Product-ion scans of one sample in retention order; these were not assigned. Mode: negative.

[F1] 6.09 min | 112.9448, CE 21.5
68.9942	1000
70.8899	11

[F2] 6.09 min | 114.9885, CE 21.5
55.0216	19
68.9943	240
97.9299	102
99.9243	1000

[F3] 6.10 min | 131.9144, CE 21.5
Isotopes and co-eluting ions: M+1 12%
53.0762	13
70.8868	29
70.8910	56
99.9243	125
100.9321	57
114.8717	12
115.9194	1000

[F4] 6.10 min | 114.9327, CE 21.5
68.9942	262
97.9298	128
99.9243	849
114.9327	1000

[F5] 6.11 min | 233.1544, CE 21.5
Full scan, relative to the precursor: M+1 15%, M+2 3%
68.0075	13
82.9101	13
201.2164	14
224.7932	15
233.1543	1000

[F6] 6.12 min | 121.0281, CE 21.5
71.0158	161
100.0346	34
121.0281	1000

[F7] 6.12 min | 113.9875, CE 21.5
59.0490	31
68.9942	1000
69.9976	928
70.0680	328
77.8925	31
97.9298	218
101.9741	34
108.0337	34
108.0405	32
113.9875	211

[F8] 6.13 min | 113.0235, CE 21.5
68.9942	1000

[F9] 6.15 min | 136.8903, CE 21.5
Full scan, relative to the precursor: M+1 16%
93.0329	96
109.9020	39
136.8905	1000

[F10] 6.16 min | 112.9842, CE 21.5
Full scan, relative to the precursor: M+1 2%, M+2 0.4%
68.9942	1000
70.9235	15
112.9842	103

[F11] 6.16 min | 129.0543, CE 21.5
70.5270	182
70.6496	1000
83.4372	189
99.6768	181
99.9242	329
102.7107	164
124.1800	180
126.5176	201
129.0544	185

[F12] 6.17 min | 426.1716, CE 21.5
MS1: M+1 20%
99.9243	677
100.9319	239
109.8530	110
115.9191	517
119.8799	96
144.9220	405
164.8646	104
381.1735	1000

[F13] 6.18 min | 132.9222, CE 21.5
100.9321	55
115.9193	1000
116.9196	39
132.9221	202

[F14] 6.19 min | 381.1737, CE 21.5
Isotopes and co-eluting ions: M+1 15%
99.9249	20
116.9272	80
138.9669	16
196.9067	16
331.7635	19
381.1737	1000

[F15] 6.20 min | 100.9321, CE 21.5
60.9149	7
80.0150	6
100.9321	1000

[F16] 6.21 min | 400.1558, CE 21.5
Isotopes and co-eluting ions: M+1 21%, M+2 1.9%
51.0700	14
99.9243	540
100.9320	120
115.9193	366
116.9270	43
144.9223	376
163.8049	17
230.1514	14
355.1581	1000

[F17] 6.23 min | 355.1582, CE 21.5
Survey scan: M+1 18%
97.9639	10
99.9244	12
116.9271	102
355.1582	1000

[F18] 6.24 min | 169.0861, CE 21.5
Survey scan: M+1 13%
88.1068	74
89.9186	95
125.0958	1000
127.8324	76
169.0863	326

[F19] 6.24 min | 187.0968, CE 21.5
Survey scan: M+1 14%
88.0754	36
97.9294	39
98.9378	66
99.9243	95
102.0496	41
113.9251	216
116.9272	42
125.0958	397
142.8964	43
143.8976	88
158.8922	68
159.8931	102
187.0967	1000

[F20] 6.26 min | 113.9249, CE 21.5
68.9942	325
69.9976	279
95.9983	13
97.9296	94
113.9248	1000

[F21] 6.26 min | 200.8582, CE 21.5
99.9241	68
156.8943	14
200.8585	1000

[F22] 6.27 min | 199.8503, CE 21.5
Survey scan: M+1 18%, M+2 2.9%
71.1870	29
99.9245	33
199.8502	1000

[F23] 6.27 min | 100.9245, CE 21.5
99.9243	361
100.8967	7
100.9026	8
100.9245	482
100.9321	1000

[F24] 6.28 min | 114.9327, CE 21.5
68.9942	149
76.9388	19
81.9610	23
97.9298	86
99.9243	681
114.9327	1000

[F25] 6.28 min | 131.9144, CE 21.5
51.0192	13
57.0327	13
70.9254	44
70.9296	36
99.9242	160
100.9320	45
115.9193	1000

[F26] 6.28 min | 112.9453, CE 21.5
68.9942	1000
70.1734	19

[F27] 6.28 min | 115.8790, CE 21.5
99.9243	1000
115.8826	51

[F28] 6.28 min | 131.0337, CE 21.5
85.0644	103
87.0436	252
99.9242	595
113.9248	1000
116.8349	70
131.0329	87

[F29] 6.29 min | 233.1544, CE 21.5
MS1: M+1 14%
59.7861	12
67.2835	14
70.1247	12
70.8174	70
96.0483	14
96.5954	12
112.7994	12
116.6381	15
127.2190	11
136.6174	15
233.1543	1000

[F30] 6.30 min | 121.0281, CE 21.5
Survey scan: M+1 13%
74.0813	32
85.9655	30
121.0281	1000

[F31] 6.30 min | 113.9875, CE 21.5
68.9942	1000
69.9976	877
97.9298	330
113.9874	239

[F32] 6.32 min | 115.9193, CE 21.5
99.9242	98
115.9193	1000

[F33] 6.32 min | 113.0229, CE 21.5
68.9942	1000

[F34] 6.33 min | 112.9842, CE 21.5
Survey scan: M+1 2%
68.9942	1000
112.9842	102

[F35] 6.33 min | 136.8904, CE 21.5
93.0332	51
93.0447	61
104.1221	37
136.8905	1000

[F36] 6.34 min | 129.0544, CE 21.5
70.6461	483
70.6503	1000
99.4470	251
112.2279	208
116.1297	263

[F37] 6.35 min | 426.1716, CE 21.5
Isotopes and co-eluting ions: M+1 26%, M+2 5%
99.9243	557
100.9321	173
115.9193	401
135.0584	25
144.9224	430
347.1165	29
381.1739	1000

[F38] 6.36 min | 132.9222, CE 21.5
100.9321	63
115.9193	1000
116.9194	48
116.9268	10
132.9221	205

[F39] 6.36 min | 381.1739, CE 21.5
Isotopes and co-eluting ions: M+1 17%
115.9193	15
116.9274	62
337.1827	10
349.6762	9
381.1739	1000

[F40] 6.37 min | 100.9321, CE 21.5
84.9449	6
100.9321	1000

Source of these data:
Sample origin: Solanum lycopersicum
Acquired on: Thermo Q Exactive Plus Orbitrap
Strain: Moneymaker
Method: C30 reversed phase, negative mode
Material: roots
Extract: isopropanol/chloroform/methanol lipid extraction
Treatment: hypoxia (48 h waterlogging)
Sample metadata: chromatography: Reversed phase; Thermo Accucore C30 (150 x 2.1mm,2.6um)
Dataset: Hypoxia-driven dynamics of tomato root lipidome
